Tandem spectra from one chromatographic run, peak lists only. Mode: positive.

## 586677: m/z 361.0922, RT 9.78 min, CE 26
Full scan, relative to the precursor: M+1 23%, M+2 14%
MAJOR, >30%:
165.9647, 166.9615, 182.9565, 190.9611, 206.9914, 219.9754, 220.9712, 246.9868, 263.0174, 276.9980, 289.0355
MODERATE, 10-30%:
159.0442, 245.0102, 276.0007

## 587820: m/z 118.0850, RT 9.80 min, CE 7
MAJOR, >30%:
118.0851
MINOR, <10%:
103.0520

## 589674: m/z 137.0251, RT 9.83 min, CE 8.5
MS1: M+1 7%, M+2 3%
MAJOR, >30%:
137.0246
MODERATE, 10-30%:
119.0146
MINOR, <10%:
105.9958, 119.0312, 120.0129, 122.0128, 122.0348

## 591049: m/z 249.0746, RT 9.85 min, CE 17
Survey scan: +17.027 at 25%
MAJOR, >30%:
223.9738, 249.0743
MODERATE, 10-30%:
196.9630
MINOR, <10%:
105.0305, 128.1037, 134.0562, 135.0094, 139.0590, 173.1207, 177.0540, 177.1153, 207.1706, 224.9683, 233.1005

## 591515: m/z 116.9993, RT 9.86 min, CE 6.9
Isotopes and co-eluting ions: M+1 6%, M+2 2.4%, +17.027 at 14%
MAJOR, >30%:
116.9994
MINOR, <10%:
103.0553, 104.0579, 115.0558

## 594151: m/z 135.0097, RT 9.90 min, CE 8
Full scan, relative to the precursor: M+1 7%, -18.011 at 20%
MAJOR, >30%:
135.0093
MODERATE, 10-30%:
119.0319
MINOR, <10%:
105.0130, 107.0130, 109.0499, 117.0337, 119.0154, 120.0289

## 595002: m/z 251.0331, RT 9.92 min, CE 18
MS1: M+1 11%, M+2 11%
MAJOR, >30%:
104.1058, 223.9742
MODERATE, 10-30%:
196.9623
MINOR, <10%:
103.0267, 109.0651, 114.1277, 115.0372, 132.1028, 136.0599, 138.0525, 158.9771, 175.0371, 223.1554, 233.0938

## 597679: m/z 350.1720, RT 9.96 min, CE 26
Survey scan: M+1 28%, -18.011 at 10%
MAJOR, >30%:
265.1210, 350.1718
MODERATE, 10-30%:
135.0095, 202.0870, 266.1020, 279.1363
MINOR, <10%:
100.0748, 121.0301, 160.0036, 215.0015, 238.1050, 261.1226, 266.1178, 316.1649

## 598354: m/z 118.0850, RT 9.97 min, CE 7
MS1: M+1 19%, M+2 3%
MAJOR, >30%:
118.0841
MINOR, <10%:
102.0356

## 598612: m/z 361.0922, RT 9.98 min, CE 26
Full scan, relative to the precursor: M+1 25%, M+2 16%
MAJOR, >30%:
159.0444, 182.9571, 206.9937, 220.9713, 245.0089, 246.9857, 276.9994
MODERATE, 10-30%:
116.9989, 127.0848, 140.1205, 200.9683, 203.9816, 204.9758, 276.0027

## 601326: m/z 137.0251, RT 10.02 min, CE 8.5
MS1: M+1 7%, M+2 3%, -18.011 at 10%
MAJOR, >30%:
137.0248
MODERATE, 10-30%:
119.0143, 123.0394
MINOR, <10%:
105.9960, 110.0606, 110.0822, 111.0860, 120.0129, 121.0513

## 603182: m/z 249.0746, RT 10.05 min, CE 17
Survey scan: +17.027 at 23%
MAJOR, >30%:
223.9743, 249.0737
MODERATE, 10-30%:
196.9648
MINOR, <10%:
104.9982, 105.0340, 106.0855, 119.0486, 119.0879, 121.0762, 129.0317, 147.0460, 217.1145, 230.0914, 231.0655

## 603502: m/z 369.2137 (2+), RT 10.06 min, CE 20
MAJOR, >30%:
158.1280, 238.1084, 266.1023, 350.1720, 369.2113
MODERATE, 10-30%:
115.0844, 135.0100, 143.0814, 157.0960, 265.1213, 281.1493, 331.1499, 332.1640, 351.2024

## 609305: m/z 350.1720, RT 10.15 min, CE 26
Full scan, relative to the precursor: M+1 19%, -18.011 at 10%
MAJOR, >30%:
265.1190, 279.1339, 350.1717
MODERATE, 10-30%:
135.0105, 141.1003
MINOR, <10%:
100.0750, 202.0860, 215.0025, 238.1085, 261.1254, 266.1023, 266.1209, 307.1612, 316.1688

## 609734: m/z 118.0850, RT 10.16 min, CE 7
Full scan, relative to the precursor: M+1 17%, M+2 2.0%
MAJOR, >30%:
118.0846
MINOR, <10%:
102.0075

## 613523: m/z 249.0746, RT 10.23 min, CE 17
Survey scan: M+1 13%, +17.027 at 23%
MAJOR, >30%:
223.9741, 249.0740
MODERATE, 10-30%:
103.0000, 107.0814, 136.0597, 156.1339, 165.0983, 196.9622
MINOR, <10%:
130.0474, 132.0801, 137.0548, 167.1237, 184.1417, 233.0901

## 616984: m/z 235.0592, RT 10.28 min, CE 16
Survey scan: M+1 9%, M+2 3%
MAJOR, >30%:
235.0588
MINOR, <10%:
114.0066, 133.0300, 139.0536, 144.1028, 145.0303, 150.0535, 152.1148, 154.1316, 163.0922, 167.0290, 175.0735, 181.9587, 217.0471

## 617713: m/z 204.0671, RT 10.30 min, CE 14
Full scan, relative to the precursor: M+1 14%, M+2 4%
MAJOR, >30%:
103.0200, 131.0136, 159.0447
MODERATE, 10-30%:
141.0341, 160.0499, 204.0673
MINOR, <10%:
111.0237, 111.0897, 131.0293, 143.0783, 146.0264, 147.0459, 158.0614, 176.0703

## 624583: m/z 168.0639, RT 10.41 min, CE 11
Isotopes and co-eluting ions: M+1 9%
MAJOR, >30%:
168.0634
MINOR, <10%:
110.0570, 122.0597, 123.1173, 124.0757, 125.0700, 140.0245, 140.0410, 150.0166, 150.0813, 151.0471, 152.0461

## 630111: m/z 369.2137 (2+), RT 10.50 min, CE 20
MAJOR, >30%:
143.0793, 157.0949, 158.1269, 238.1084, 265.1184, 266.1019, 281.1512, 332.1605, 350.1721, 351.2021, 369.2149
MODERATE, 10-30%:
202.0884, 331.1471, 352.2049

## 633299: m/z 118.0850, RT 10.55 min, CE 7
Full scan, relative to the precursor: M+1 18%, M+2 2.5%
MAJOR, >30%:
118.0847
MINOR, <10%:
101.0575, 116.0554

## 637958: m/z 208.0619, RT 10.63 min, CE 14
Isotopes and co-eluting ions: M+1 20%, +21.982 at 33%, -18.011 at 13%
MAJOR, >30%:
144.0634
MODERATE, 10-30%:
102.0540, 145.0676, 208.0585
MINOR, <10%:
111.0237, 112.0795, 120.0406, 121.0394, 138.0991, 138.9470, 148.0720, 162.0526, 166.0495, 181.0773

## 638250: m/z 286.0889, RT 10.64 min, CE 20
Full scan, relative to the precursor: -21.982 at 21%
MAJOR, >30%:
112.0737, 286.0871
MODERATE, 10-30%:
106.0282, 106.0886, 109.0267, 113.0696, 115.0334, 130.0464, 137.0567, 139.0861, 148.0927, 150.0557, 167.0830, 225.0912

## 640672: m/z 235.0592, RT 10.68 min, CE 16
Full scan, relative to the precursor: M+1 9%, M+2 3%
MAJOR, >30%:
235.0584
MODERATE, 10-30%:
131.0136, 157.0117, 218.0385
MINOR, <10%:
122.0309, 146.0782, 148.9711, 165.0678, 217.0522

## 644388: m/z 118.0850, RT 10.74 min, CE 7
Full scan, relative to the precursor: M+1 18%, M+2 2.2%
MAJOR, >30%:
118.0848
MINOR, <10%:
103.0189

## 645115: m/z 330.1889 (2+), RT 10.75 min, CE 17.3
MAJOR, >30%:
142.0848
MINOR, <10%:
143.0878, 330.1873

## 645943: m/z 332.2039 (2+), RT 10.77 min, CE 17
MAJOR, >30%:
142.0851
MINOR, <10%:
143.0877, 210.1816, 270.2050, 330.1877, 332.2037

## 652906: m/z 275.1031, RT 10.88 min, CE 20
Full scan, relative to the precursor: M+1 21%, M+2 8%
MAJOR, >30%:
101.0688, 131.0140, 159.0445, 204.0672, 229.0984, 257.0940, 275.1004
MODERATE, 10-30%:
103.0187, 106.0841, 116.9990, 141.0348, 147.0495, 176.0696, 186.0552

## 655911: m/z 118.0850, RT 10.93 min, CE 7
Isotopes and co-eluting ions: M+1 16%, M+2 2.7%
MAJOR, >30%:
118.0851
MINOR, <10%:
100.0681

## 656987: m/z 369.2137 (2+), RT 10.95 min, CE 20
MAJOR, >30%:
157.0964, 158.1270, 238.1092, 266.1022, 281.1509, 350.1714, 351.2047, 369.2115
MODERATE, 10-30%:
100.0742, 115.0845, 247.1093, 282.1527, 331.1502, 332.1561

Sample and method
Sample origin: Homo sapiens
Mass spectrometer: Agilent 6550 QTOF
Run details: method: HILIC positive mode; material: follicular fluid; clinical group: unexplained infertility; fertility status: UI; sample source: Follicular fluid
Title: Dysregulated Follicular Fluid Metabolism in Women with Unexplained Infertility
